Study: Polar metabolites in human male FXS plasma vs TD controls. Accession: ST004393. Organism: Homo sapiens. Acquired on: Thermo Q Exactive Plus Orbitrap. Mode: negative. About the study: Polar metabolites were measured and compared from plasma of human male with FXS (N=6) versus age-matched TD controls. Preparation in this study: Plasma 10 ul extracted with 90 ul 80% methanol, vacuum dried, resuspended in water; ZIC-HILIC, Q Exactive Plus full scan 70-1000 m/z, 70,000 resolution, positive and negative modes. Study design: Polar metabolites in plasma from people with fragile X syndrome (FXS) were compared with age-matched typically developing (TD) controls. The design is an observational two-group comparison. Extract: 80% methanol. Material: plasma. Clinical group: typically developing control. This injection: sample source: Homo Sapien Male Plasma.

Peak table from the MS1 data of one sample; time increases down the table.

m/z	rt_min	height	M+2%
169.051	9.10	8.8e4	-
341.088	9.10	8.5e4	-
217.072	9.10	8.0e4	-
203.057	9.10	7.6e4	-
185.046	9.10	7.0e4	-
168.990	9.10	6.7e4	-
466.869	9.10	7.1e4	-
118.040	9.12	7.8e5	-
134.035	9.12	6.9e5	-
130.040	9.12	6.6e5	-
171.067	9.12	6.5e5	-
105.045	9.12	5.0e5	-
78.965	9.12	4.2e5	-
144.056	9.12	3.0e5	-
173.046	9.12	2.7e5	-
146.035	9.12	2.3e5	-
146.071	9.12	2.3e5	-
175.017	9.12	1.9e5	-
201.078	9.12	1.8e5	-
183.067	9.12	1.6e5	-
161.082	9.12	1.6e5	-
185.082	9.12	1.4e5	-
156.056	9.12	1.4e5	-
196.062	9.12	1.4e5	-
120.019	9.12	1.4e5	-
191.093	9.12	1.3e5	-
89.013	9.12	1.3e5	-
203.093	9.12	1.2e5	-
230.104	9.12	1.2e5	-
158.071	9.12	1.0e5	-
142.040	9.12	9.8e4	-
103.998	9.12	9.6e4	-
176.057	9.12	8.6e4	-
223.073	9.12	8.3e4	-
99.007	9.15	4.1e5	-
192.022	9.15	1.6e5	-
171.040	9.15	9.1e4	-
390.982	9.15	8.7e4	-
318.020	9.15	8.6e4	-
209.030	9.17	4.9e5	-
148.032	9.17	2.5e5	-
337.554	9.17	1.7e5	-
94.991	9.17	1.2e5	-
94.950	9.17	8.5e4	-
123.901	9.17	6.5e4	-
160.024	9.20	8.2e5	-
336.556	9.20	4.0e5	-
165.040	9.20	2.7e5	-
674.118	9.20	1.9e5	43
74.992	9.20	1.6e5	-
442.963	9.20	1.5e5	-
188.985	9.20	6.8e4	-
111.008	9.22	6.5e5	-
190.035	9.22	5.2e5	-
116.034	9.22	2.1e5	-
284.974	9.22	7.1e4	-
84.942	9.22	6.4e4	-
227.982	9.24	2.0e5	-
520.940	9.24	9.3e4	-
172.024	9.24	7.5e4	-
212.005	9.27	9.3e4	-
88.011	9.27	9.0e4	-
120.011	9.29	8.0e5	-
91.029	9.29	6.5e5	-
151.984	9.29	2.7e5	-
135.030	9.29	1.5e5	-
140.034	9.29	8.8e4	-
211.073	9.29	8.3e4	-
132.019	9.29	7.4e4	-
74.006	9.29	6.7e4	-
185.046	9.29	6.5e4	-
396.957	9.30	8.1e4	-
233.078	9.32	9.0e4	-
90.026	9.32	8.9e4	-
119.060	9.32	8.1e4	-
167.057	9.32	7.2e4	-
151.062	9.32	6.5e4	-
260.999	9.32	3.0e5	13
247.031	9.32	1.4e5	-
261.029	9.34	2.7e5	-
94.991	9.34	1.4e5	-
305.034	9.34	3.1e5	-
93.033	9.36	5.6e5	-
94.976	9.36	2.2e5	-
313.931	9.36	7.8e4	-
172.964	9.41	1.1e5	-
90.008	9.44	6.8e5	-
228.089	9.44	1.5e5	-
166.061	9.44	1.3e5	-
169.051	9.44	1.2e5	-
178.061	9.44	1.2e5	-
162.077	9.44	1.1e5	-
217.072	9.44	1.0e5	-
204.088	9.44	9.9e4	-
191.093	9.44	9.1e4	-
167.001	9.44	8.2e4	-
223.073	9.44	8.2e4	-
151.061	9.44	7.9e4	-
165.066	9.44	6.5e4	-
178.072	9.44	6.4e4	-
